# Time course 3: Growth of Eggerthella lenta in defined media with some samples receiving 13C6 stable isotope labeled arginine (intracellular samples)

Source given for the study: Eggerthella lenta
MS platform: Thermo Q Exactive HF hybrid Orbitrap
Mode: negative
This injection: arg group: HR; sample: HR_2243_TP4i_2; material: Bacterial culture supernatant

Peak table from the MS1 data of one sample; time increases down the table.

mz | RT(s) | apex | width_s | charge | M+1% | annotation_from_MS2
244.8971 | 125 | 2.5e5 | 7 | - | - |
240.9023 | 125 | 8.7e5 | 8 | - | - |
242.8994 | 125 | 3.9e5 | 8 | - | - |
100.9337 | 125 | 3.1e5 | 31 | - | - |
61.9883 | 127 | 7.2e6 | 3 | - | - |
117.0194 | 127 | 5.7e5 | 9 | - | - |
116.0354 | 127 | 4.3e5 | 8 | - | - |
116.9286 | 127 | 3.5e5 | 3 | - | - |
61.9883 | 134 | 2.1e6 | 4 | - | - |
171.0123 | 134 | 5.8e5 | 11 | 1 | 8 |
187.8612 | 135 | 1.2e6 | 118 | - | - |
91.0038 | 138 | 2.7e6 | 15 | - | - |
61.9883 | 138 | 2.6e6 | 3 | - | - |
117.0194 | 139 | 6.2e5 | 9 | - | - |
116.0354 | 139 | 4.4e5 | 12 | - | - |
129.0558 | 139 | 2.5e5 | 9 | - | - |
128.0354 | 140 | 5.3e5 | 9 | - | - |
132.8679 | 140 | 4.3e5 | 78 | - | - |
134.8652 | 140 | 3.0e5 | 39 | - | - |
102.9489 | 140 | 2.4e5 | 35 | - | - |
111.0201 | 141 | 1.2e7 | 6 | 1 | 4 |
100.9337 | 141 | 2.7e5 | 9 | - | - |
61.9883 | 142 | 3.3e6 | 8 | - | - |
105.9895 | 142 | 4.6e5 | 28 | - | - |
116.9286 | 142 | 4.1e5 | 80 | - | - |
61.9883 | 143 | 2.8e6 | 9 | - | - |
68.9958 | 143 | 2.6e5 | 33 | - | - |
129.0558 | 145 | 3.8e5 | 8 | 1 | 15 |
117.0194 | 148 | 5.9e5 | 5 | - | - |
128.0354 | 148 | 5.0e5 | 8 | - | - |
116.0354 | 148 | 4.6e5 | 14 | - | - |
115.9208 | 151 | 4.0e5 | 32 | - | - |
91.0038 | 152 | 2.7e6 | 13 | - | - |
61.9883 | 152 | 2.0e6 | 3 | - | - |
189.8582 | 152 | 7.7e5 | 118 | - | - |
61.9883 | 156 | 1.9e6 | 4 | - | - |
111.0200 | 156 | 2.8e5 | 5 | - | - |
117.0194 | 159 | 5.6e5 | 10 | - | - |
91.0038 | 161 | 2.7e6 | 4 | - | - |
112.9857 | 161 | 2.4e6 | 88 | - | - |
116.0354 | 161 | 4.2e5 | 20 | - | - |
68.9958 | 161 | 2.8e5 | 20 | - | - |
155.0021 | 161 | 2.4e5 | 7 | - | - |
61.9883 | 162 | 3.0e6 | 10 | - | - |
61.9883 | 165 | 2.1e6 | 5 | - | - |
135.0107 | 165 | 3.2e5 | 11 | - | - |
205.0141 | 169 | 4.6e5 | 15 | - | - |
105.0173 | 169 | 4.1e5 | 11 | - | - |
135.0108 | 169 | 4.0e5 | 21 | - | - |
204.0178 | 169 | 3.5e5 | 16 | 1 | 2 |
133.0122 | 169 | 2.5e5 | 20 | - | - |
91.0038 | 169 | 2.5e6 | 3 | - | - |
89.0053 | 169 | 3.3e5 | 7 | - | - |
117.0194 | 170 | 5.2e5 | 12 | - | - |
61.9884 | 173 | 2.3e6 | 5 | - | - |
91.0038 | 175 | 2.7e6 | 6 | - | - |
61.9883 | 175 | 2.2e6 | 5 | - | - |
128.0354 | 175 | 5.3e5 | 11 | - | - |
61.9884 | 178 | 2.1e6 | 6 | - | - |
116.0354 | 178 | 4.2e5 | 12 | - | - |
61.9883 | 180 | 1.9e6 | 5 | - | - |
61.9883 | 181 | 2.2e6 | 5 | - | - |
190.0545 | 184 | 2.3e5 | 9 | - | - |
91.0038 | 185 | 2.7e6 | 14 | - | - |
61.9883 | 185 | 2.1e6 | 4 | - | - |
61.9883 | 188 | 1.8e6 | 9 | - | - |
116.0354 | 190 | 3.9e5 | 7 | - | - |
91.0038 | 193 | 2.3e6 | 3 | - | - |
117.0194 | 193 | 5.0e5 | 2 | - | - |
128.0354 | 193 | 4.7e5 | 19 | - | - |
61.9884 | 195 | 1.7e6 | 5 | - | - |
61.9883 | 196 | 2.0e6 | 9 | - | - |
115.9208 | 199 | 4.3e5 | 43 | - | - |
117.0194 | 199 | 5.4e5 | 7 | - | - |
105.9895 | 200 | 3.3e5 | 30 | - | - |
181.0719 | 201 | 9.0e5 | 7 | 1 | 5 |
91.0038 | 205 | 2.7e6 | 3 | - | - |
137.0357 | 206 | 2.1e6 | 6 | 1 | 7 | C6H5N2O2-
61.9883 | 206 | 2.0e6 | 7 | - | - |
116.0354 | 206 | 3.8e5 | 19 | - | - |
93.0459 | 206 | 3.3e5 | 7 | 1 | 5 |
117.0194 | 209 | 5.6e5 | 8 | - | - |
91.0038 | 213 | 2.7e6 | 16 | - | - |
116.9287 | 213 | 2.9e5 | 5 | - | - |
61.9883 | 216 | 1.8e6 | 3 | - | - |
116.0354 | 217 | 3.7e5 | 5 | - | - |
116.0354 | 221 | 3.7e5 | 6 | - | - | C4H6NO3-
91.0038 | 226 | 2.6e6 | 8 | - | - |
117.0194 | 227 | 3.3e6 | 9 | 1 | 5 |
128.0354 | 227 | 4.7e5 | 4 | - | - |
116.0354 | 227 | 3.8e5 | 9 | - | - | C4H6NO3-
61.9883 | 230 | 1.9e6 | 4 | - | - |
89.0245 | 233 | 2.7e6 | 11 | - | - |
100.9337 | 233 | 2.3e5 | 16 | - | - |
128.0356 | 236 | 4.6e5 | 4 | - | - |
89.0245 | 236 | 2.7e6 | 21 | 1 | 4 |
105.9895 | 238 | 3.3e5 | 19 | - | - |
255.8224 | 238 | 2.9e5 | 52 | - | - |
257.8195 | 238 | 2.7e5 | 53 | - | - |
171.9471 | 238 | 2.4e5 | 25 | - | - |
61.9883 | 242 | 1.7e6 | 5 | - | - |
105.9895 | 242 | 3.1e5 | 83 | - | - |
116.0354 | 242 | 4.1e5 | 3 | - | - |
128.0354 | 243 | 5.3e5 | 14 | - | - |
115.9208 | 243 | 4.5e5 | 47 | - | - |
68.9958 | 243 | 3.5e5 | 12 | - | - |
112.9857 | 244 | 2.7e6 | 84 | - | - |
68.9959 | 245 | 3.6e5 | 5 | - | - |
140.9864 | 245 | 2.6e5 | 11 | - | - |
80.9169 | 245 | 2.7e5 | 2 | - | - |
116.9286 | 248 | 2.7e5 | 8 | - | - |
301.7695 | 248 | 2.6e5 | 13 | 1 | 9 |
61.9883 | 248 | 1.5e6 | 7 | - | - |
116.0354 | 248 | 4.2e5 | 9 | - | - |
91.0038 | 250 | 2.9e6 | 18 | - | - |
80.9169 | 250 | 2.4e6 | 4 | - | - |
78.9190 | 250 | 2.1e6 | 4 | - | - |
345.7193 | 250 | 5.6e5 | 10 | - | - |
252.7368 | 250 | 5.4e5 | 12 | - | - |
285.7080 | 250 | 3.5e5 | 11 | - | - |
343.7216 | 250 | 2.8e5 | 10 | 1 | 8 |
287.7055 | 250 | 2.6e5 | 11 | - | - |
80.9170 | 251 | 2.5e6 | 4 | - | - |
333.6532 | 252 | 4.4e5 | 9 | 1 | 3 |
347.7170 | 252 | 3.7e5 | 10 | 1 | 9 |
277.7582 | 253 | 1.7e6 | 11 | - | - |
294.6888 | 253 | 1.7e6 | 8 | 1 | 3 |
375.6053 | 253 | 1.3e6 | 6 | 1 | 2 |
373.6074 | 253 | 9.2e5 | 6 | 1 | 2 |
275.7603 | 253 | 8.9e5 | 11 | 1 | 5 |
279.7562 | 253 | 8.5e5 | 11 | 1 | 3 |
250.7391 | 253 | 8.1e5 | 12 | 1 | 3 |
329.6577 | 253 | 8.0e5 | 9 | 1 | 3 |
389.6692 | 253 | 6.2e5 | 7 | 1 | 7 |
292.6910 | 253 | 6.1e5 | 8 | 1 | 5 |
298.6847 | 253 | 5.6e5 | 8 | - | - |
248.7412 | 253 | 4.0e5 | 11 | - | - |
327.6600 | 253 | 2.8e5 | 8 | - | - |
371.6096 | 253 | 2.4e5 | 7 | - | - |
387.6714 | 253 | 2.3e5 | 7 | 1 | 7 |
80.9169 | 254 | 2.8e6 | 4 | - | - |
78.9190 | 254 | 2.4e6 | 4 | - | - |
61.9883 | 256 | 1.4e6 | 6 | - | - |
222.7650 | 256 | 5.6e5 | 15 | - | - |
224.7631 | 256 | 4.0e5 | 15 | - | - |
233.8084 | 257 | 1.3e6 | 8 | - | - |
231.8107 | 257 | 1.0e6 | 8 | 1 | 4 |
258.8297 | 257 | 6.9e5 | 8 | 1 | 6 |
116.0354 | 257 | 4.1e5 | 4 | - | - |
235.8057 | 257 | 3.1e5 | 8 | - | - |
116.9286 | 257 | 2.6e5 | 4 | - | - |
206.7893 | 257 | 3.1e5 | 9 | - | - |
61.9883 | 259 | 1.7e6 | 4 | - | - |
116.9286 | 259 | 2.3e5 | 5 | - | - |
117.0194 | 262 | 5.8e5 | 3 | - | - |
178.8154 | 263 | 3.0e5 | 10 | - | - |
116.0354 | 263 | 3.9e5 | 7 | - | - |
128.0354 | 265 | 5.5e5 | 23 | - | - |
91.0038 | 266 | 3.0e6 | 17 | - | - |
61.9883 | 266 | 1.9e6 | 7 | - | - |
235.9263 | 266 | 6.2e5 | 235 | - | - |
116.0354 | 267 | 4.0e5 | 8 | - | - |
61.9883 | 269 | 1.7e6 | 4 | - | - |
61.9883 | 273 | 2.0e6 | 13 | - | - |
117.0194 | 273 | 6.2e5 | 17 | - | - |
116.9286 | 273 | 2.4e5 | 9 | - | - |
116.0354 | 274 | 4.3e5 | 4 | - | - |
128.0356 | 276 | 3.6e5 | 6 | - | - |
91.0038 | 277 | 3.0e6 | 8 | - | - |
116.0354 | 283 | 4.6e5 | 9 | - | - |
61.9883 | 284 | 2.1e6 | 3 | - | - |
168.8871 | 284 | 2.5e5 | 66 | - | - |
214.8802 | 285 | 2.6e6 | 68 | - | - |
241.8992 | 285 | 1.4e6 | 47 | - | - |
216.8771 | 285 | 8.3e5 | 66 | - | - |
117.0194 | 285 | 6.5e5 | 5 | - | - |
243.8994 | 285 | 4.5e5 | 48 | - | - |
224.9089 | 285 | 2.8e5 | 66 | - | - |
102.9489 | 285 | 2.6e5 | 93 | - | - |
116.9286 | 285 | 2.4e5 | 11 | - | - |
91.0038 | 285 | 3.0e6 | 7 | - | - |
116.0354 | 285 | 4.8e5 | 5 | - | - |
306.0582 | 288 | 2.8e5 | 5 | - | - |
307.0616 | 288 | 2.5e5 | 5 | - | - |
313.0987 | 291 | 4.6e5 | 5 | - | - |
312.0953 | 291 | 3.6e5 | 5 | - | - |
314.1021 | 291 | 3.3e5 | 5 | - | - |
61.9883 | 292 | 1.9e6 | 4 | - | - |
89.0246 | 294 | 2.8e5 | 7 | - | - |
61.9883 | 294 | 2.0e6 | 5 | - | - |
116.0354 | 295 | 4.8e5 | 16 | - | - | C4H6NO3-
116.9286 | 296 | 2.3e5 | 13 | - | - |
61.9883 | 300 | 1.9e6 | 6 | - | - |
89.0245 | 306 | 2.7e5 | 8 | - | - |
197.8899 | 307 | 2.5e5 | 100 | - | - |
117.0194 | 314 | 7.2e5 | 24 | - | - |
61.9883 | 318 | 1.7e6 | 8 | - | - |
117.0194 | 318 | 7.2e5 | 4 | - | - |
116.0354 | 318 | 6.0e5 | 15 | - | - | C4H6NO3-
61.9883 | 322 | 1.8e6 | 10 | - | - |
89.0245 | 322 | 2.4e5 | 4 | - | - |
91.0038 | 335 | 2.8e6 | 11 | - | - |
116.0354 | 335 | 5.7e5 | 7 | - | - | C4H6NO3-
61.9883 | 336 | 1.9e6 | 10 | - | - |
112.9857 | 336 | 1.2e6 | 22 | - | - |
116.0354 | 338 | 5.6e5 | 7 | - | - | C4H6NO3-
61.9883 | 343 | 1.6e6 | 3 | - | - |
91.0038 | 344 | 2.8e6 | 10 | - | - |
61.9883 | 344 | 1.9e6 | 5 | - | - |
61.9883 | 345 | 1.9e6 | 3 | - | - |
61.9883 | 347 | 1.9e6 | 3 | - | - |
61.9883 | 352 | 1.6e6 | 4 | - | - |
112.9857 | 353 | 1.3e6 | 23 | - | - |
91.0038 | 355 | 2.8e6 | 5 | - | - |
61.9883 | 355 | 2.0e6 | 5 | - | - |
61.9883 | 360 | 2.0e6 | 6 | - | - |
146.9660 | 364 | 9.1e5 | 112 | - | - |
61.9883 | 364 | 1.9e6 | 3 | - | - |
91.0038 | 365 | 2.4e6 | 5 | - | - |
164.8362 | 368 | 5.3e5 | 29 | - | - |
61.9883 | 369 | 2.0e6 | 7 | - | - |
61.9883 | 376 | 2.1e6 | 3 | - | - |
61.9883 | 378 | 1.9e6 | 6 | - | - |
214.8802 | 380 | 8.4e5 | 22 | - | - |
116.0354 | 380 | 5.4e5 | 6 | - | - | C4H6NO3-
216.8770 | 380 | 2.8e5 | 22 | - | - |
61.9883 | 381 | 2.2e6 | 7 | - | - |
91.0038 | 382 | 2.6e6 | 7 | - | - |
61.9883 | 386 | 1.9e6 | 4 | - | - |
61.9883 | 389 | 1.8e6 | 4 | - | - |
112.9857 | 389 | 9.6e5 | 6 | - | - |
132.8679 | 391 | 9.7e5 | 120 | - | - |
61.9883 | 392 | 1.9e6 | 5 | - | - |
134.8654 | 392 | 9.2e5 | 101 | - | - |
136.8631 | 393 | 3.0e5 | 103 | - | - |
187.8612 | 393 | 4.0e6 | 21 | - | - |
189.8582 | 393 | 2.3e6 | 21 | 1 | 2 |
141.8681 | 393 | 3.5e5 | 21 | - | - |
170.8709 | 393 | 3.2e5 | 43 | - | - |
185.8658 | 393 | 2.5e5 | 21 | - | - |
160.8421 | 394 | 1.2e7 | 6 | - | - |
162.8392 | 394 | 1.0e7 | 7 | 1 | 2 |
91.0037 | 394 | 3.1e6 | 20 | - | - |
117.0194 | 394 | 1.1e6 | 83 | - | - |
265.8511 | 394 | 3.7e5 | 4 | - | - |
315.8335 | 394 | 3.0e5 | 8 | - | - |
166.8332 | 394 | 2.9e5 | 6 | - | - |
158.8467 | 395 | 6.0e5 | 7 | - | - |
161.8425 | 395 | 2.7e5 | 7 | - | - |
217.8656 | 395 | 2.4e5 | 3 | - | - |
92.9281 | 395 | 6.1e5 | 3 | - | - |
94.9251 | 395 | 3.9e5 | 2 | - | - |
96.9696 | 396 | 2.9e5 | 8 | - | - |
261.8925 | 397 | 3.2e5 | 6 | - | - |
255.8224 | 398 | 1.4e7 | 5 | - | - |
257.8194 | 398 | 1.3e7 | 6 | - | - |
259.8163 | 398 | 4.4e6 | 6 | - | - |
128.0354 | 398 | 1.2e6 | 22 | - | - |
157.8627 | 398 | 9.4e5 | 3 | - | - |
154.8688 | 398 | 9.3e5 | 3 | - | - |
256.8221 | 398 | 9.1e5 | 6 | - | - |
258.8190 | 398 | 8.4e5 | 5 | 1 | 16 |
253.8269 | 398 | 7.7e5 | 5 | - | - |
219.8455 | 398 | 7.1e5 | 7 | - | - |
261.8133 | 398 | 6.3e5 | 6 | - | - |
297.8693 | 398 | 4.5e5 | 7 | 1 | 7 |
221.8425 | 398 | 4.4e5 | 7 | - | - |
80.9749 | 398 | 3.4e5 | 4 | - | - |
232.8537 | 398 | 2.4e5 | 4 | - | - |
197.8081 | 399 | 5.4e7 | 10 | - | - |
195.8111 | 399 | 4.4e7 | 10 | - | - |
199.8051 | 399 | 2.7e7 | 10 | 1 | 2 |
153.8686 | 399 | 8.1e6 | 4 | - | - |
155.8657 | 399 | 5.5e6 | 3 | - | - |
174.8396 | 399 | 3.2e6 | 6 | - | - |
172.8425 | 399 | 3.0e6 | 6 | - | - |
193.8157 | 399 | 2.6e6 | 10 | - | - |
198.8084 | 399 | 1.2e6 | 9 | 1 | 13 |
176.8366 | 399 | 1.0e6 | 6 | - | - |
156.8658 | 399 | 6.1e5 | 4 | - | - |
151.8742 | 399 | 3.8e5 | 4 | - | - |
175.8397 | 399 | 3.5e5 | 6 | - | - |
173.8427 | 399 | 3.4e5 | 5 | - | - |
196.8114 | 399 | 9.3e5 | 10 | - | - |
203.7991 | 399 | 3.9e5 | 9 | - | - |
92.9281 | 401 | 4.8e5 | 5 | - | - |
205.8398 | 402 | 6.2e6 | 6 | - | - |
207.8368 | 402 | 5.8e6 | 6 | - | - |
209.8339 | 402 | 1.8e6 | 8 | - | - |
117.0194 | 402 | 1.3e6 | 16 | - | - |
116.0354 | 402 | 8.7e5 | 28 | - | - | C4H6NO3-
197.7583 | 402 | 6.1e5 | 5 | - | - |
161.8499 | 402 | 5.5e5 | 6 | - | - |
125.8731 | 402 | 5.0e5 | 5 | - | - |
203.8444 | 402 | 4.2e5 | 6 | - | - |
164.8394 | 402 | 4.2e5 | 5 | - | - |
163.8470 | 402 | 4.1e5 | 9 | - | - |
94.9251 | 402 | 3.4e5 | 5 | - | - |
127.8702 | 402 | 3.4e5 | 7 | - | - |
162.8424 | 402 | 3.2e5 | 4 | - | - |
199.7548 | 402 | 2.3e5 | 10 | - | - |
413.6502 | 404 | 6.8e5 | 4 | 1 | 6 |
411.6532 | 404 | 6.6e5 | 4 | - | - |
409.6564 | 404 | 2.9e5 | 4 | - | - |
441.6815 | 404 | 2.5e5 | 4 | - | - |
119.9075 | 404 | 4.3e5 | 8 | - | - |
439.6845 | 404 | 2.4e5 | 4 | - | - |
91.0037 | 405 | 2.8e6 | 4 | - | - |
215.8686 | 405 | 5.5e5 | 6 | - | - |
125.8734 | 405 | 4.4e5 | 3 | - | - |
297.7334 | 405 | 4.0e5 | 3 | 1 | 14 |
295.7365 | 405 | 3.3e5 | 4 | - | - |
182.8713 | 405 | 2.9e5 | 9 | - | - |
216.8538 | 405 | 2.6e5 | 6 | - | - |
163.8975 | 405 | 9.0e5 | 8 | - | - |
217.8656 | 405 | 3.8e5 | 6 | - | - |
116.9209 | 405 | 3.0e5 | 3 | - | - |
221.8425 | 405 | 2.5e5 | 4 | - | - |
116.9286 | 406 | 2.2e6 | 8 | - | - |
265.8511 | 406 | 3.6e5 | 3 | - | - |
165.8944 | 406 | 3.2e5 | 9 | - | - |
61.9883 | 406 | 2.8e5 | 7 | - | - |
117.9287 | 406 | 2.4e5 | 8 | - | - |
100.9337 | 407 | 6.7e6 | 3 | - | - |
144.9235 | 407 | 5.7e6 | 4 | 1 | 1 |
134.8947 | 407 | 4.4e6 | 3 | - | - |
136.8917 | 407 | 1.3e6 | 3 | - | - |
173.9262 | 407 | 7.9e5 | 4 | - | - |
101.9338 | 407 | 7.1e5 | 3 | 1 | 4 |
145.9237 | 407 | 6.1e5 | 4 | 1 | 11 |
231.9318 | 407 | 5.2e5 | 3 | - | - |
135.8948 | 407 | 4.5e5 | 3 | - | - |
99.9258 | 407 | 3.7e5 | 4 | - | - |
98.9392 | 407 | 3.3e5 | 4 | - | - |
142.9290 | 407 | 2.8e5 | 4 | - | - |
115.9208 | 407 | 6.9e6 | 4 | - | - |
164.0718 | 409 | 1.1e6 | 4 | 1 | 13 | C9H11NO2 [M-H]-
128.9316 | 409 | 2.6e5 | 3 | - | - |
128.9636 | 409 | 2.4e5 | 6 | - | - |
464.8055 | 411 | 2.6e5 | 11 | 1 | 9 |
128.9596 | 411 | 3.1e7 | 5 | 1 | 2 |
91.0037 | 411 | 2.8e6 | 6 | - | - |
296.8825 | 411 | 1.2e6 | 5 | 1 | 5 |
212.9211 | 411 | 6.9e5 | 5 | 1 | 4 |
380.8440 | 411 | 5.4e5 | 10 | 1 | 6 |
130.0873 | 415 | 7.3e5 | 2 | - | - |
130.0874 | 417 | 1.7e6 | 5 | 1 | 9 |
115.9207 | 418 | 4.2e6 | 5 | - | - |
112.9857 | 419 | 4.5e5 | 5 | - | - |
116.9209 | 420 | 6.2e5 | 3 | - | - |
115.9207 | 421 | 6.4e6 | 3 | - | - |
100.9337 | 421 | 3.4e6 | 5 | - | - |
144.9235 | 423 | 4.0e6 | 7 | - | - |
91.0037 | 423 | 2.4e6 | 4 | - | - |
117.0193 | 423 | 1.3e6 | 11 | - | - |
116.9209 | 423 | 9.5e5 | 4 | - | - |
99.9259 | 423 | 3.7e5 | 8 | - | - |
61.9883 | 424 | 3.6e5 | 4 | - | - |
116.9286 | 425 | 1.9e6 | 7 | - | - |
101.9340 | 425 | 4.2e5 | 4 | - | - |
115.9208 | 427 | 1.2e7 | 13 | - | - |
91.0038 | 427 | 2.5e6 | 16 | - | - |
116.9210 | 427 | 1.2e6 | 8 | - | - |
142.9290 | 427 | 4.0e5 | 34 | - | - |
102.9320 | 427 | 2.7e5 | 7 | - | - |
231.9318 | 427 | 1.6e6 | 5 | - | - |
145.9237 | 427 | 9.7e5 | 34 | - | - |
61.9883 | 427 | 8.2e5 | 5 | - | - |
112.9857 | 427 | 7.7e5 | 8 | - | - |
98.9393 | 427 | 5.7e5 | 9 | 1 | 2 |
99.9259 | 427 | 4.9e5 | 11 | 1 | 14 |
187.9419 | 427 | 2.6e5 | 5 | - | - |
134.8947 | 428 | 1.1e6 | 6 | - | - |
190.9286 | 431 | 3.6e5 | 37 | - | - |
134.8947 | 432 | 1.3e6 | 7 | - | - |
136.8917 | 432 | 4.4e5 | 30 | - | - |
144.9235 | 434 | 7.6e6 | 4 | 1 | 1 |
112.9857 | 434 | 7.0e5 | 7 | - | - |
116.0354 | 435 | 8.1e5 | 14 | - | - |
116.9286 | 436 | 2.9e6 | 4 | - | - |
113.9264 | 436 | 4.9e5 | 5 | - | - |
99.9259 | 437 | 4.4e5 | 4 | - | - |
200.8590 | 437 | 2.6e5 | 22 | - | - |
115.9208 | 440 | 1.3e7 | 12 | - | - |
116.9210 | 440 | 1.4e6 | 7 | - | - |
112.9857 | 440 | 8.1e5 | 6 | - | - |
113.9263 | 440 | 6.9e5 | 22 | - | - |
117.9191 | 440 | 4.0e5 | 27 | - | - |
100.9337 | 442 | 1.1e7 | 29 | 1 | 0 |
101.9338 | 442 | 1.2e6 | 30 | 1 | 5 |
98.9393 | 442 | 6.2e5 | 13 | 1 | 2 |
99.9259 | 442 | 5.1e5 | 5 | 1 | 12 |
160.0615 | 442 | 2.5e5 | 4 | - | - |
213.8799 | 442 | 2.5e5 | 28 | - | - |
116.9285 | 443 | 4.0e6 | 10 | - | - |
117.9287 | 443 | 4.5e5 | 32 | - | - |
235.9263 | 443 | 2.9e5 | 40 | - | - |
144.9235 | 443 | 8.1e6 | 12 | - | - |
61.9883 | 443 | 8.8e5 | 17 | - | - |
116.0354 | 446 | 6.4e5 | 8 | - | - |
